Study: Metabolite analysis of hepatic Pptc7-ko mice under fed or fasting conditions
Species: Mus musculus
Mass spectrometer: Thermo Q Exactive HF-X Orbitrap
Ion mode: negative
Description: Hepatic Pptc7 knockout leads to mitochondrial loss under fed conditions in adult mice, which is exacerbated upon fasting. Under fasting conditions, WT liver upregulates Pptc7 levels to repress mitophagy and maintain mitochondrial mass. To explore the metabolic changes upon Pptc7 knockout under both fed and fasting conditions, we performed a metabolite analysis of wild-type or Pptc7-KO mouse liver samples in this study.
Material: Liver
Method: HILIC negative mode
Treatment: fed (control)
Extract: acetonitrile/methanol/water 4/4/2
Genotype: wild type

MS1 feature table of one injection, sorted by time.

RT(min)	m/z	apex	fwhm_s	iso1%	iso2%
7.20	140.907	9.5e5	4	-	-
7.20	234.921	9.2e5	6	-	-
7.20	370.869	6.2e5	6	21	22
7.20	146.849	5.8e5	5	-	-
7.21	310.902	1.7e6	6	21	14
7.21	91.029	9.6e5	18	-	-
7.21	141.123	7.3e5	5	-	-
7.22	235.953	1.5e6	8	-	-
7.23	147.946	1.7e6	55	-	-
7.24	314.928	1.3e6	8	-	-
7.24	374.245	9.9e5	28	-	-
7.25	124.001	2.4e6	43	-	-
7.25	85.003	1.7e6	16	-	-
7.25	254.961	1.3e6	9	-	-
7.25	91.029	1.0e6	3	-	-
7.25	647.344	9.8e5	4	42	-
7.25	256.019	6.7e5	11	-	-
7.25	162.939	5.7e5	12	-	-
7.25	374.894	5.3e5	7	24	-
7.27	148.969	7.8e5	12	-	-
7.27	140.985	7.1e5	11	-	-
7.28	116.971	5.3e5	9	-	-
7.29	244.897	6.7e5	6	-	-
7.31	305.023	1.8e6	9	9	-
7.31	102.019	9.0e5	10	-	-
7.31	219.977	8.6e5	7	-	-
7.31	912.576	8.4e5	2	60	28
7.31	167.931	8.3e5	11	-	-
7.31	271.940	7.5e5	9	-	-
7.31	146.849	5.7e5	3	-	-
7.31	381.009	5.1e5	6	-	-
7.32	387.026	5.2e5	8	-	-
7.34	253.031	3.2e6	6	-	-
7.34	226.996	2.9e6	13	7	29
7.34	127.000	1.4e6	9	-	-
7.34	209.968	1.3e6	4	-	-
7.34	197.962	9.0e5	17	-	-
7.34	888.576	1.9e6	3	50	-
7.36	103.039	1.3e6	5	-	-
7.37	790.539	4.8e6	2	41	19
7.37	234.975	3.8e6	8	-	-
7.37	130.930	2.0e6	2	-	-
7.37	847.560	1.7e6	3	38	24
7.37	946.579	1.6e6	4	48	26
7.37	862.560	1.6e6	3	50	-
7.37	218.958	1.5e6	20	-	-
7.37	867.549	1.2e6	3	57	23
7.37	794.571	7.2e5	4	64	21
7.38	766.539	2.9e6	3	44	-
7.38	190.035	2.6e6	8	6	-
7.38	236.971	1.4e6	8	-	-
7.38	132.928	9.1e5	6	-	-
7.38	823.561	8.8e5	3	52	-
7.38	843.549	7.3e5	3	45	-
7.39	838.561	3.0e6	3	52	-
7.39	922.579	9.0e5	3	58	-
7.40	870.618	1.5e6	5	39	23
7.40	106.980	6.8e5	8	-	-
7.41	94.980	3.3e6	29	-	-
7.41	79.956	2.1e6	8	-	-
7.41	140.907	1.5e6	9	-	-
7.41	768.553	1.1e6	4	44	-
7.41	141.123	1.1e6	4	-	-
7.41	176.038	7.0e5	8	-	-
7.41	125.990	6.4e5	8	-	-
7.41	221.030	5.8e5	7	-	-
7.42	103.039	1.8e6	4	-	-
7.42	770.570	9.8e5	4	47	-
7.42	215.023	6.8e5	5	-	-
7.43	814.561	4.6e6	4	53	-
7.43	452.278	2.4e6	8	23	-
7.43	830.592	6.0e5	3	46	-
7.43	740.524	6.0e5	4	35	-
7.44	742.539	4.8e6	4	45	-
7.44	102.019	2.3e6	13	-	-
7.44	128.034	1.5e6	34	-	-
7.44	799.561	1.5e6	4	56	-
7.44	898.579	1.4e6	4	54	-
7.44	819.550	1.2e6	4	55	-
7.44	127.001	9.0e5	2	-	-
7.44	147.029	7.6e5	8	-	-
7.44	802.559	6.9e5	3	49	-
7.44	142.050	5.7e5	28	-	-
7.45	144.066	4.3e6	9	8	-
7.45	319.140	9.7e5	5	16	-
7.45	133.050	8.3e5	8	-	-
7.45	188.092	5.3e5	10	-	-
7.46	229.044	5.8e5	9	-	-
7.47	790.561	1.9e6	3	47	-
7.47	134.046	1.3e6	9	-	-
7.47	209.968	1.1e6	3	-	-
7.47	111.008	1.1e6	4	-	-
7.47	140.986	8.0e5	10	-	-
7.47	325.107	5.6e5	5	-	-
7.48	792.576	1.7e6	2	41	9
7.48	127.001	1.4e6	2	-	-
7.49	184.009	1.0e6	28	-	-
7.50	223.020	5.2e6	17	-	-
7.50	317.976	1.2e6	16	8	-
7.50	124.006	9.8e5	3	-	-
7.51	127.000	1.5e6	7	-	-
7.51	148.906	1.2e6	5	-	-
7.53	82.953	3.2e6	23	-	-
7.54	135.970	1.9e6	19	-	-
7.54	124.001	1.7e6	13	-	-
7.55	226.012	2.6e6	10	9	32
7.55	834.529	2.0e6	7	41	16
7.55	283.028	1.9e6	16	-	-
7.55	810.529	1.7e6	6	45	15
7.55	141.123	1.5e6	12	-	-
7.55	158.938	9.8e5	12	-	-
7.55	158.988	5.8e5	36	-	-
7.55	116.024	2.5e6	39	-	-
7.55	243.062	2.5e6	6	9	-
7.55	85.003	2.0e6	19	-	-
7.55	202.026	1.4e6	26	22	12
7.55	806.498	1.2e6	7	58	-
7.57	782.498	5.8e5	7	52	-
7.57	116.971	5.2e5	18	-	-
7.58	116.933	2.7e6	52	-	-
7.58	91.029	1.1e6	26	-	-
7.58	104.042	7.7e5	3	-	-
7.58	299.006	2.5e6	17	-	-
7.58	305.023	1.5e6	16	-	-
7.58	134.046	1.1e6	7	-	-
7.58	381.009	7.5e5	16	-	-
7.58	147.962	5.9e5	18	-	-
7.60	141.048	6.4e5	4	-	-
7.61	68.013	1.2e6	37	-	-
7.61	148.969	9.4e5	29	-	-
7.62	94.980	1.6e6	13	-	-
7.65	73.028	2.2e6	9	4	-
7.65	319.140	1.4e6	5	14	-
7.65	134.046	1.0e6	5	-	-
7.65	98.948	5.6e5	12	-	-
7.66	188.017	3.7e6	7	5	-
7.66	140.984	6.4e5	8	-	-
7.67	524.278	1.1e6	4	-	-
7.67	167.931	1.1e6	20	-	-
7.68	229.069	1.2e6	5	-	-
7.68	157.871	9.7e5	24	-	-
7.68	500.278	8.6e5	4	29	-
7.68	261.029	8.6e5	6	-	-
7.68	277.056	5.6e5	7	-	-
7.68	267.046	5.3e5	6	-	-
7.69	203.022	2.0e6	28	-	-
7.69	140.907	1.7e6	14	-	-
7.69	146.849	9.0e5	16	-	-
7.69	327.233	6.2e5	38	-	-
7.69	232.924	5.8e5	19	-	-
7.69	295.067	5.6e5	7	-	-
7.69	141.127	5.5e5	5	-	-
7.70	248.973	1.4e6	270	-	-
7.70	134.046	1.1e6	15	-	-
7.70	79.956	1.0e6	3	-	-
7.71	215.053	1.1e6	4	-	-
7.71	303.233	7.6e5	33	22	-
7.72	98.948	5.8e5	6	-	-
7.73	120.037	1.0e6	34	-	-
7.74	181.050	4.2e6	3	12	-
7.74	148.906	2.1e6	13	-	-
7.74	171.014	1.4e6	5	-	-
7.75	263.040	4.7e6	12	10	-
7.75	146.907	4.6e6	28	-	-
7.75	281.051	4.3e6	13	-	-
7.75	231.036	2.3e6	14	12	-
7.75	99.008	2.2e6	11	-	-
7.75	280.067	1.8e6	13	17	-
7.75	205.962	8.5e5	11	-	-
7.75	242.078	8.3e5	5	-	-
7.75	203.868	7.7e5	16	-	-
7.75	476.278	6.6e5	3	16	-
7.75	343.049	5.6e5	3	-	-
7.76	281.248	2.4e6	4	17	-
7.76	205.867	6.4e5	20	-	-
7.76	285.094	7.4e5	5	-	-
7.76	216.830	6.9e5	17	-	-
7.76	216.984	6.6e5	3	-	-
7.76	583.380	5.3e5	3	-	-
7.77	279.233	1.6e6	4	-	-
7.78	146.982	8.4e5	10	-	-
7.79	89.413	9.3e5	4	-	-
7.79	89.275	5.8e5	4	-	-
7.80	313.051	2.9e6	6	-	-
7.80	524.278	2.3e6	4	-	-
7.80	148.906	1.9e6	6	-	-
7.80	88.637	1.2e6	6	-	-
7.80	389.037	1.0e6	7	-	-
7.80	89.413	1.0e6	7	-	-
7.80	425.065	8.6e5	6	-	-
7.80	88.738	8.2e5	5	-	-
7.80	89.455	7.6e5	7	-	-
7.80	326.005	6.7e5	6	-	-
7.80	871.689	5.8e5	4	-	-
7.80	155.951	5.4e5	5	-	-
7.81	71.013	4.5e6	7	-	-
7.81	291.057	3.9e6	6	18	17
7.81	298.989	3.5e6	5	-	-
7.81	217.011	3.3e6	5	-	-
7.81	261.046	2.6e6	9	22	-
7.81	220.799	2.1e6	4	-	-
7.81	88.595	1.3e6	4	-	-
7.81	500.278	1.3e6	4	-	-
7.81	419.048	1.2e6	5	-	-
7.81	253.217	7.1e5	5	-	-
7.81	72.992	6.8e5	5	-	-
7.81	305.990	6.1e5	5	-	-
7.81	225.795	5.9e5	12	-	-
7.81	244.968	5.8e5	6	-	-
7.82	307.035	4.7e6	5	15	-
7.82	222.011	4.6e6	4	-	-
7.82	148.990	2.8e6	5	-	-
7.82	177.956	1.7e6	8	-	-
7.82	221.222	1.6e6	4	-	-
7.82	223.798	1.4e6	8	-	-
7.82	82.029	1.2e6	6	-	-
7.82	179.954	7.9e5	8	-	-
7.82	89.310	7.4e5	5	-	-
7.82	373.060	6.8e5	9	-	-
7.83	243.968	4.1e6	8	-	-
7.83	277.024	3.6e6	7	9	-
7.83	584.357	2.6e6	4	29	-
7.83	185.011	2.2e6	9	-	-
7.83	124.006	2.0e6	2	-	-
7.83	214.832	2.0e6	17	-	-
7.83	155.873	1.9e6	27	-	-
7.83	612.388	1.8e6	4	-	-
7.83	212.834	1.7e6	17	-	-
7.83	608.357	1.1e6	5	34	-
7.83	403.070	9.6e5	7	-	-
7.83	89.645	9.1e5	6	-	-
7.83	88.408	8.4e5	6	-	-
7.83	632.357	5.9e5	4	-	-
7.83	147.079	5.5e5	10	-	-
7.83	88.556	5.2e5	4	-	-
7.83	247.013	4.5e6	9	9	-
7.83	478.294	1.5e6	3	34	-
7.83	283.041	8.3e5	8	-	-
7.83	203.042	8.0e5	7	-	-
7.83	221.800	8.0e5	9	-	-
7.83	626.346	7.9e5	5	-	-
7.83	178.880	6.4e5	16	-	-
7.83	282.054	5.9e5	12	-	-
7.83	395.054	5.3e5	7	-	-
7.84	227.201	5.7e5	2	-	-
7.85	602.347	9.9e5	3	-	-
7.86	476.278	1.1e6	3	-	-
7.87	262.989	1.6e6	13	-	-
7.87	508.341	1.5e6	4	-	-
7.88	761.582	3.8e6	3	41	12
7.88	580.362	1.6e6	4	25	-
7.88	148.906	1.5e6	2	-	-
7.88	102.019	1.2e6	24	-	-
7.88	687.544	8.4e5	3	42	-
7.89	114.030	3.3e6	5	-	-
7.89	619.289	7.3e5	4	51	-
7.89	269.050	7.2e5	5	-	-
7.89	283.078	6.7e5	11	-	-
7.90	97.003	2.4e6	5	-	-
7.90	158.033	5.9e5	5	-	-
7.90	578.346	3.4e6	5	31	-
7.90	220.032	2.6e6	4	-	-
7.90	239.039	1.8e6	5	-	-
7.90	147.946	6.8e5	6	-	-
7.90	313.039	5.5e5	8	-	-
7.91	652.369	7.2e5	3	38	-
7.91	636.350	7.0e5	4	-	-
7.91	140.986	6.3e5	6	-	-
7.93	305.023	7.6e5	8	-	-
7.94	156.990	5.2e6	10	5	9
7.94	223.020	3.2e6	8	-	-
7.94	143.990	1.9e6	8	-	-
7.94	626.346	1.8e6	3	37	9
7.94	299.006	1.7e6	8	-	-
7.94	203.023	1.5e6	10	-	-
7.94	127.000	1.2e6	10	-	-
7.94	283.028	9.8e5	7	16	-
7.95	223.798	2.1e6	4	-	-
7.95	602.346	2.0e6	4	30	18
7.95	286.912	1.2e6	2	-	-
7.95	225.795	9.7e5	5	-	-
7.95	232.924	9.3e5	10	-	-
7.95	98.948	7.2e5	10	-	-
7.95	130.991	6.9e5	5	-	-
7.95	184.009	6.4e5	10	-	-
7.95	288.909	5.6e5	2	-	-
7.96	192.856	5.0e6	2	-	-
7.96	167.835	4.9e6	2	-	-
7.96	171.831	3.8e6	3	-	-
7.96	235.953	3.6e6	3	-	-
7.96	243.899	2.8e6	2	-	-
7.96	92.927	1.7e6	2	-	-
7.96	144.865	1.4e6	2	-	-
7.96	221.800	1.4e6	4	-	-
7.96	245.894	1.1e6	2	-	-
7.96	146.862	9.0e5	2	-	-
7.96	173.828	7.3e5	4	-	-
7.96	158.870	7.1e5	3	-	-
7.96	194.853	6.6e5	2	-	-
7.96	160.868	5.6e5	3	-	-
7.97	259.816	3.1e6	2	-	-
7.97	189.861	2.6e6	2	-	-
7.97	130.956	2.3e6	3	-	-
7.97	191.857	1.8e6	2	-	-
7.97	258.819	8.2e5	2	-	-
7.97	253.827	6.5e5	2	-	-
7.97	265.157	5.8e5	4	-	-
7.97	96.969	5.7e5	3	-	-
7.98	201.801	1.7e6	3	-	-
7.98	206.974	1.2e6	3	-	-
7.98	210.149	7.6e5	2	-	-
7.98	213.950	5.5e5	3	-	-
7.99	186.924	4.6e6	3	-	-
7.99	159.905	4.1e6	3	-	-
7.99	215.032	4.1e6	4	-	-
7.99	135.894	2.8e6	3	-	-
7.99	164.839	2.3e6	4	-	-
7.99	258.055	2.0e6	3	-	-
7.99	192.958	2.0e6	9	-	-
7.99	261.055	1.7e6	2	-	-
7.99	580.362	1.6e6	3	34	-
7.99	132.899	1.2e6	3	-	-
7.99	166.835	1.1e6	4	-	-
7.99	256.059	1.0e6	3	-	-
7.99	175.024	1.0e6	4	-	-
7.99	137.891	9.5e5	3	-	-
7.99	193.815	7.5e5	3	-	-
7.99	179.955	7.4e5	3	-	-
7.99	506.325	7.2e5	3	-	-
7.99	268.801	6.4e5	4	-	-
7.99	269.054	6.1e5	4	-	-
7.99	556.318	6.0e5	3	-	-
7.99	224.067	5.8e5	3	-	-
7.99	417.119	5.8e5	2	-	-
8.00	164.835	3.8e6	8	-	-
8.00	118.968	1.9e6	4	-	-
8.00	190.071	1.5e6	3	-	-
8.00	217.029	1.1e6	5	-	-
8.00	158.846	9.9e5	5	-	-
8.00	619.289	7.4e5	6	-	-
8.00	445.077	6.9e5	2	-	-
8.00	128.891	3.2e6	7	-	-
8.00	89.077	1.9e6	5	-	-
8.00	150.886	5.5e5	8	-	-
8.01	554.302	2.5e6	3	32	25
8.01	504.309	1.2e6	4	-	-
8.01	152.883	5.4e5	8	-	-
8.02	130.888	3.4e6	6	11	42
8.02	89.079	1.2e6	7	-	-
8.02	168.913	1.0e6	7	-	-
8.03	146.866	1.2e6	7	-	-
8.03	152.936	7.4e5	7	-	-
8.04	154.933	6.8e5	7	-	-
8.05	125.000	1.1e6	4	-	-
8.05	171.077	8.7e5	5	-	-
8.05	170.910	7.0e5	7	-	-
8.05	327.233	6.8e5	8	-	-
8.05	160.907	6.7e5	5	-	-
8.05	552.309	6.4e5	3	-	-
8.05	187.097	6.3e5	5	-	-
8.05	626.346	6.1e5	4	-	-
8.06	117.018	2.6e6	4	-	-
8.06	145.061	2.0e6	4	-	-
8.06	94.989	2.0e6	4	-	-
8.06	96.921	1.9e6	6	-	-
8.06	602.302	1.6e6	3	31	29
8.06	108.901	1.5e6	6	-	-
8.06	144.869	1.2e6	6	-	-
8.06	131.034	1.0e6	4	-	-
8.06	116.034	9.9e5	5	-	-
8.06	96.987	9.3e5	4	-	-
8.06	194.905	5.3e5	9	-	-
8.06	173.081	5.2e5	5	-	-
8.06	144.066	5.1e5	7	-	-
8.07	156.911	5.1e6	7	-	-
8.07	158.909	2.7e6	7	-	-
8.07	578.302	1.6e6	3	32	27
8.07	110.898	9.3e5	6	-	-
8.07	145.050	8.5e5	4	-	-
8.08	286.912	3.2e6	6	-	-
8.08	138.859	2.0e6	7	-	-
8.08	112.921	1.4e6	5	-	-
8.08	288.909	1.3e6	6	-	-
8.08	602.346	1.2e6	3	29	-
8.08	166.017	1.1e6	8	-	-
8.08	211.930	9.2e5	9	-	-
8.08	599.321	7.7e5	4	-	-
8.08	242.176	7.2e5	8	19	-
8.08	528.309	6.8e5	3	23	-
8.08	212.928	6.6e5	6	-	-
8.08	139.896	5.6e5	5	-	-
8.08	135.894	3.7e6	2	-	-
8.08	118.968	2.4e6	6	-	-
8.08	556.318	1.6e6	3	-	-
8.08	121.943	1.3e6	8	-	-
8.08	176.980	1.2e6	8	-	-
8.08	166.835	1.1e6	3	-	-
8.08	134.046	1.1e6	28	-	-
8.08	233.030	7.8e5	7	-	-
8.08	317.051	6.8e5	2	-	-
